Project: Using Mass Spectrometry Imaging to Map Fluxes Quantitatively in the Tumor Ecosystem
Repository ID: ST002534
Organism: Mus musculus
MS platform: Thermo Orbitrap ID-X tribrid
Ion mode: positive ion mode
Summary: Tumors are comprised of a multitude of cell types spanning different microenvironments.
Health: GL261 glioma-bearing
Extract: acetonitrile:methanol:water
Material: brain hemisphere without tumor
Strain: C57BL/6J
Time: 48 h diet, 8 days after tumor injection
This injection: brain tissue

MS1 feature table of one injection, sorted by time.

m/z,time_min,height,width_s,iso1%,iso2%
290.984,8.62,3.8e3,7,-,-
137.046,8.62,3.8e3,31,-,-
124.059,8.62,2.7e3,13,-,-
138.066,8.62,2.7e3,21,-,-
123.964,8.65,7.0e3,9,-,-
139.123,8.65,4.9e3,50,-,-
74.060,8.65,2.7e3,13,-,-
81.044,8.69,2.3e4,36,-,-
74.096,8.69,1.5e4,27,-,-
236.934,8.69,7.0e3,50,-,-
113.107,8.69,5.3e3,21,-,-
414.862,8.69,3.7e3,40,-,-
250.038,8.69,3.4e3,13,-,-
393.907,8.72,9.2e3,51,-,-
528.887,8.72,6.2e3,17,-,-
252.045,8.72,4.2e3,19,-,-
253.048,8.72,4.2e3,15,-,-
393.919,8.72,3.1e3,11,-,-
394.892,8.75,4.4e4,279,-,-
254.949,8.75,1.8e4,285,-,-
203.085,8.75,1.4e4,63,-,-
130.159,8.75,1.4e4,12,-,-
145.134,8.75,1.1e4,27,-,-
83.060,8.75,1.0e4,14,-,-
176.965,8.75,9.2e3,27,-,-
103.075,8.75,6.9e3,17,-,-
553.846,8.75,4.7e3,19,47,-
89.115,8.75,4.5e3,15,-,-
96.044,8.75,4.1e3,15,-,-
290.268,8.75,2.8e3,10,-,-
239.963,8.75,2.8e3,12,-,-
91.029,8.78,7.0e4,115,-,-
121.086,8.78,1.1e4,21,-,-
93.045,8.78,7.9e3,12,-,-
245.027,8.78,5.2e3,8,-,-
111.092,8.78,4.1e3,61,-,-
88.076,8.78,4.1e3,8,-,-
97.076,8.78,3.0e3,46,-,-
240.071,8.78,3.0e3,10,-,-
116.143,8.81,6.9e3,19,-,-
527.034,8.85,8.8e3,8,-,-
259.966,8.85,6.1e3,17,-,-
121.966,8.88,2.0e4,67,-,-
80.049,8.88,2.0e4,46,-,-
90.091,8.88,1.2e4,36,-,-
132.102,8.88,5.8e3,15,-,-
270.148,8.88,5.3e3,84,-,-
206.154,8.88,4.8e3,15,-,-
241.154,8.88,4.6e3,32,-,-
596.809,8.88,4.0e3,19,-,-
111.055,8.88,3.8e3,25,-,-
84.081,8.88,3.2e3,27,-,-
177.975,8.91,1.5e4,25,-,-
116.143,8.91,6.4e3,10,-,-
116.071,8.91,5.0e3,10,-,-
341.003,8.91,4.3e3,10,-,-
235.966,8.91,3.4e3,31,-,-
144.065,8.91,3.0e3,32,-,-
88.076,8.94,5.7e3,12,-,-
212.092,8.98,4.6e4,13,-,-
260.197,8.98,2.7e4,13,13,25
472.108,8.98,1.4e4,10,-,-
112.050,8.98,9.3e3,23,-,-
92.036,9.01,6.7e4,19,-,-
465.085,9.01,6.1e4,10,-,-
466.088,9.01,5.3e4,10,-,-
469.098,9.01,4.2e4,11,-,-
470.102,9.01,3.6e4,10,-,-
467.092,9.01,3.6e4,10,-,-
468.095,9.01,2.7e4,11,-,-
471.105,9.01,2.3e4,11,-,-
640.046,9.01,1.5e4,8,-,-
645.062,9.01,1.1e4,10,-,-
205.155,9.01,9.9e3,11,-,-
473.112,9.01,9.7e3,10,-,-
123.964,9.01,7.9e3,21,-,-
104.098,9.04,1.4e4,17,-,-
104.099,9.04,1.2e4,15,-,-
104.114,9.04,8.2e3,8,-,-
442.931,9.04,5.5e3,8,-,-
86.096,9.04,5.0e3,19,-,-
104.103,9.07,5.0e4,13,-,-
104.101,9.07,2.3e4,15,-,-
80.049,9.07,1.7e4,21,-,-
104.116,9.07,1.1e4,13,-,-
322.993,9.07,1.0e4,17,-,-
340.019,9.07,1.0e4,9,-,-
109.076,9.07,6.1e3,23,-,-
105.104,9.10,7.0e4,15,-,-
173.478,9.10,4.8e4,11,-,-
88.076,9.10,1.5e4,9,-,-
90.091,9.10,1.5e4,21,-,-
614.772,9.10,1.3e4,15,-,-
114.091,9.10,1.2e4,13,-,-
105.103,9.10,1.1e4,19,-,-
104.425,9.10,1.1e4,11,-,-
190.107,9.10,1.0e4,30,-,-
100.112,9.10,9.6e3,21,-,-
634.794,9.10,9.0e3,27,-,-
572.850,9.10,4.7e3,71,-,-
